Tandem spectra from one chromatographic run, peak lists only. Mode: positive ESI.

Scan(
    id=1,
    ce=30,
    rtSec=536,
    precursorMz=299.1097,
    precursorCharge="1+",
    data=[(111.0914, 72), (123.9525, 44), (161.9405, 50), (299.1095, 100)]
)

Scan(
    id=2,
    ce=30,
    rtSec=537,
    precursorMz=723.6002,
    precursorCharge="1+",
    data=[(76.9669, 2), (105.1212, 2), (194.2489, 2), (315.1495, 2), (477.5373, 2), (723.5992, 100)]
)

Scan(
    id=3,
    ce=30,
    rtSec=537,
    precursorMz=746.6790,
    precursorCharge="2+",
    data=[(105.0700, 5), (131.0853, 4), (133.0857, 37), (177.1118, 9), (223.0630, 8), (285.0093, 12), (299.0612, 14), (302.5495, 8), (302.5705, 4), (355.0688, 25), (355.2993, 5), (356.0688, 3), (359.0280, 8), (367.2985, 5), (384.3252, 100), (385.3290, 19), (401.3212, 3), (401.3516, 75), (402.3550, 15), (665.5948, 10), (666.6048, 4), (699.3380, 6)]
)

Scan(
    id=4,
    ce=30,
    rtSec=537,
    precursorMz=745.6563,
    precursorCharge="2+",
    data=[(144.0996, 4), (167.0555, 4), (167.6366, 5), (213.9546, 8), (213.9670, 14), (222.3288, 4), (223.0635, 17), (223.4551, 4), (285.0089, 6), (299.0614, 18), (302.5572, 6), (355.0697, 34), (355.2974, 5), (359.0285, 8), (384.3252, 100), (401.3224, 3), (401.3519, 77), (407.5065, 4), (418.9949, 6), (665.5963, 14), (1021.1050, 4), (1294.3671, 5)]
)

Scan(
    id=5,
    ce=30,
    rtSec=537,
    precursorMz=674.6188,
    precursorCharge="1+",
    data=[(59.9191, 17), (61.8993, 17), (66.9353, 15), (89.0599, 35), (117.0812, 17), (212.0036, 100), (212.0165, 41), (221.1078, 20), (274.8246, 19), (358.3101, 75), (384.3268, 36), (527.7283, 22)]
)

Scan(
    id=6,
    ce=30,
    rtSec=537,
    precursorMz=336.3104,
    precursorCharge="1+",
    data=[(57.0705, 27), (89.0601, 100), (98.9120, 28), (103.8944, 24), (112.0802, 25), (122.9218, 25), (151.0963, 45), (169.7872, 28), (211.9914, 98), (212.0090, 56), (283.2689, 26), (314.8308, 28), (317.9009, 25)]
)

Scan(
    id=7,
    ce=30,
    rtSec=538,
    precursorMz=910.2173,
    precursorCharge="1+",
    data=[(73.0473, 74), (91.0577, 100), (149.0446, 44), (149.0666, 19), (159.1989, 20), (161.7958, 19), (167.0552, 53), (180.1108, 21), (239.0941, 34), (285.0090, 32), (298.8378, 20), (299.0613, 70), (323.0436, 20), (338.0974, 21), (355.0698, 39), (359.0274, 73), (365.6593, 20), (418.9940, 24), (499.4935, 24), (503.0569, 23), (858.6219, 21)]
)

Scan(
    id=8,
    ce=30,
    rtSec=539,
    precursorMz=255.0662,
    data=[(83.0382, 17), (121.9660, 44), (123.9644, 44), (128.8645, 25), (135.1168, 18), (173.1762, 18), (174.9041, 16), (177.0083, 52), (187.9017, 49), (191.0243, 22), (206.0943, 15), (231.8911, 34), (255.0657, 100)]
)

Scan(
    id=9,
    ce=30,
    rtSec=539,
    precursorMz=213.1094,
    data=[(50.9297, 29), (97.8636, 24), (157.9127, 26), (162.9931, 31), (196.0632, 32), (213.1104, 100)]
)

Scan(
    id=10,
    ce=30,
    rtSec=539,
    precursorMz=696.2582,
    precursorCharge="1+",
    data=[(91.0579, 31), (98.1179, 26), (111.9563, 26), (157.0161, 23), (191.1176, 24), (225.0424, 42), (278.9625, 24), (281.0498, 25), (285.0090, 26), (299.0617, 46), (355.0692, 100), (432.1607, 32), (519.9335, 25), (583.3507, 25), (585.6430, 28), (592.0853, 29), (603.7991, 27), (617.8500, 26)]
)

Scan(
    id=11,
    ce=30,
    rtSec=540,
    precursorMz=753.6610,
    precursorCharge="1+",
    data=[(58.0469, 9), (65.0319, 9), (91.0440, 9), (92.9501, 11), (97.0762, 100), (99.0294, 9), (102.9644, 9), (106.8469, 8), (186.8406, 11), (205.9764, 12), (443.5200, 11), (460.7653, 9), (508.5037, 11), (566.6812, 10), (597.8358, 11), (629.8885, 12)]
)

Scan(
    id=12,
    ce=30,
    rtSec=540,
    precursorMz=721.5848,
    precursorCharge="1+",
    data=[(68.8934, 18), (76.9547, 16), (152.9515, 20), (456.3580, 20), (456.3951, 21), (600.6622, 23), (615.6688, 21), (721.5834, 100)]
)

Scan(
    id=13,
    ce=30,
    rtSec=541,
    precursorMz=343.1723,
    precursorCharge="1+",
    data=[(60.9467, 11), (105.0336, 66), (163.0751, 100), (182.8497, 10), (211.0938, 25), (211.9802, 11), (241.0680, 29), (283.1145, 35), (292.1521, 12), (300.9117, 13), (301.0586, 16), (301.1248, 39), (335.6611, 11), (343.1715, 79)]
)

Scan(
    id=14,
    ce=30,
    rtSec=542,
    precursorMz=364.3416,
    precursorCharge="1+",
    data=[(70.9374, 20), (81.1028, 20), (82.0536, 20), (83.0189, 22), (89.0600, 35), (93.9746, 21), (111.1094, 21), (138.9182, 17), (147.0948, 19), (151.0962, 47), (158.0981, 18), (211.1981, 97), (211.2109, 100)]
)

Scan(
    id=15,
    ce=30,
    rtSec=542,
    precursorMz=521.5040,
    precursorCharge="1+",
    data=[(69.0452, 82), (207.0563, 16), (283.8145, 13), (451.5505, 14), (521.5026, 100)]
)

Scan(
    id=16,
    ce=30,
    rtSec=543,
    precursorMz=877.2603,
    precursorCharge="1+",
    data=[(68.0909, 79), (74.8852, 77), (156.9947, 73), (195.9363, 79), (242.9251, 76), (508.1469, 85), (535.8492, 80), (539.3582, 100), (706.7097, 84)]
)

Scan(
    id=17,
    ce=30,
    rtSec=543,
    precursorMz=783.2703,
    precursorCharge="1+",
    data=[(83.0608, 100), (161.9582, 9), (204.9915, 10), (393.8510, 9), (552.4530, 10), (619.7151, 9), (699.7810, 13), (707.7662, 10)]
)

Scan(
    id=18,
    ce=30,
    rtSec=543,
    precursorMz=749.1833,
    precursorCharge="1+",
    data=[(73.0473, 100), (91.0576, 85), (98.8546, 45), (141.0287, 48), (210.7755, 48), (246.2459, 46), (299.0604, 55), (356.0708, 99), (358.0634, 60), (376.6552, 55), (385.3297, 85), (442.1389, 48), (497.0184, 55), (544.3270, 53), (693.8489, 55)]
)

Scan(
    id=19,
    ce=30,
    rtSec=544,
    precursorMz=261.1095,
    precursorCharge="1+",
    data=[(53.9446, 2), (70.0385, 2), (173.0806, 2), (192.0468, 2), (198.1336, 2), (211.9948, 17), (231.1063, 2), (261.1091, 100)]
)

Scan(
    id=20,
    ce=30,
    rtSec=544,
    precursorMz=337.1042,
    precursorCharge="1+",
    data=[(56.9293, 4), (80.0026, 4), (82.9269, 4), (112.9693, 4), (130.0989, 4), (137.0858, 4), (160.9983, 4), (190.9801, 4), (220.9737, 4), (226.0227, 4), (252.3096, 4), (272.2769, 4), (286.8682, 4), (309.9002, 4), (312.7929, 4), (312.9504, 4), (337.1037, 100)]
)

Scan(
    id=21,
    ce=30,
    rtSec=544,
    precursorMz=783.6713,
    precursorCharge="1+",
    data=[(83.0608, 100), (130.9777, 5), (147.8310, 6), (366.9575, 6), (384.3256, 17), (394.8612, 5), (599.6365, 6), (751.7718, 6)]
)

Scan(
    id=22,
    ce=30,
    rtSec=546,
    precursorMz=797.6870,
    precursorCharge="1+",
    data=[(81.0042, 6), (97.0762, 100), (151.9967, 6), (212.8014, 26), (231.9822, 6), (339.7763, 5), (359.0630, 5), (389.2884, 6), (426.6790, 6), (603.7873, 6)]
)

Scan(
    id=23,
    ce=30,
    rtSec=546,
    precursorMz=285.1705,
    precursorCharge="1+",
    data=[(62.0401, 8), (74.0825, 10), (78.9196, 9), (97.0763, 55), (101.0779, 9), (115.1162, 10), (189.1017, 28), (201.0368, 32), (212.7954, 34), (212.8124, 14), (243.0832, 100), (268.9784, 12)]
)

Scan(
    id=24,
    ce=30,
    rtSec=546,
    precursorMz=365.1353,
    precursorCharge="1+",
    data=[(52.5937, 9), (55.7203, 8), (58.6097, 10), (59.6676, 10), (83.6785, 10), (162.3345, 10), (170.9865, 10), (186.4693, 9), (190.3661, 10), (202.6996, 9), (302.5489, 15), (302.5691, 24), (355.6259, 9), (365.1349, 100)]
)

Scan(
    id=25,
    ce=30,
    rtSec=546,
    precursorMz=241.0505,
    data=[(62.8890, 16), (83.1060, 18), (93.9546, 18), (162.9922, 27), (167.1869, 18), (177.0081, 78), (241.0504, 100)]
)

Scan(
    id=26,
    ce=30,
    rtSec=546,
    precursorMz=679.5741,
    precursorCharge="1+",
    data=[(52.0333, 3), (86.9009, 3), (100.1122, 9), (100.1283, 3), (105.0061, 3), (112.8933, 3), (117.1548, 3), (143.9419, 3), (210.8360, 17), (210.8488, 21), (381.3834, 6), (397.3778, 5), (553.3568, 3), (679.5734, 100)]
)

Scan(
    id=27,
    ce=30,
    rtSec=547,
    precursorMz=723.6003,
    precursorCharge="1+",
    data=[(89.0491, 2), (111.8582, 2), (430.0935, 2), (457.2154, 2), (469.0977, 2), (655.0107, 2), (699.7697, 3), (723.5991, 100)]
)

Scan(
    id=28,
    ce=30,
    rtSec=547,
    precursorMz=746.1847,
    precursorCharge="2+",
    data=[(133.0858, 36), (149.0445, 6), (167.0550, 6), (177.1121, 8), (223.0633, 39), (225.0426, 15), (281.0512, 9), (285.0090, 36), (299.0609, 50), (302.5547, 15), (341.0182, 7), (344.9758, 7), (355.0689, 96), (355.2990, 7), (359.0276, 29), (384.3250, 100), (385.3279, 14), (401.3515, 75), (402.3560, 9), (418.9957, 10), (429.0884, 6), (665.5961, 13)]
)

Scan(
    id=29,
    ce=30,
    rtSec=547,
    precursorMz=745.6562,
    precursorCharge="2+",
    data=[(105.0698, 5), (167.0552, 7), (213.9597, 22), (223.0630, 20), (225.0421, 10), (281.0503, 4), (285.0090, 27), (299.0609, 39), (302.5592, 6), (331.5948, 5), (352.8517, 4), (355.0689, 73), (359.0272, 18), (367.2992, 5), (384.2979, 8), (384.3252, 100), (384.3529, 6), (401.3514, 74), (665.5972, 18), (672.8847, 4), (871.4330, 4), (1036.0713, 5)]
)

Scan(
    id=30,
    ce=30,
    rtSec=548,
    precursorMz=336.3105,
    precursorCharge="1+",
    data=[(71.0648, 23), (89.0601, 100), (97.9652, 25), (151.0963, 65), (253.2202, 26), (288.9117, 28), (304.7144, 22), (320.2568, 32)]
)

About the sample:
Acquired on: Thermo Q Exactive HF-X Orbitrap
Method: reversed phase C30, polarity switching
Run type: pooled QC
This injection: sec fraction: QC Pool; chromatography: Reversed phase; Thermo Accucore C30 (150 x 2.1 mm, 2.6 µm); sample source: Plasma VLDL Fraction; material: Blood (plasma)
Title: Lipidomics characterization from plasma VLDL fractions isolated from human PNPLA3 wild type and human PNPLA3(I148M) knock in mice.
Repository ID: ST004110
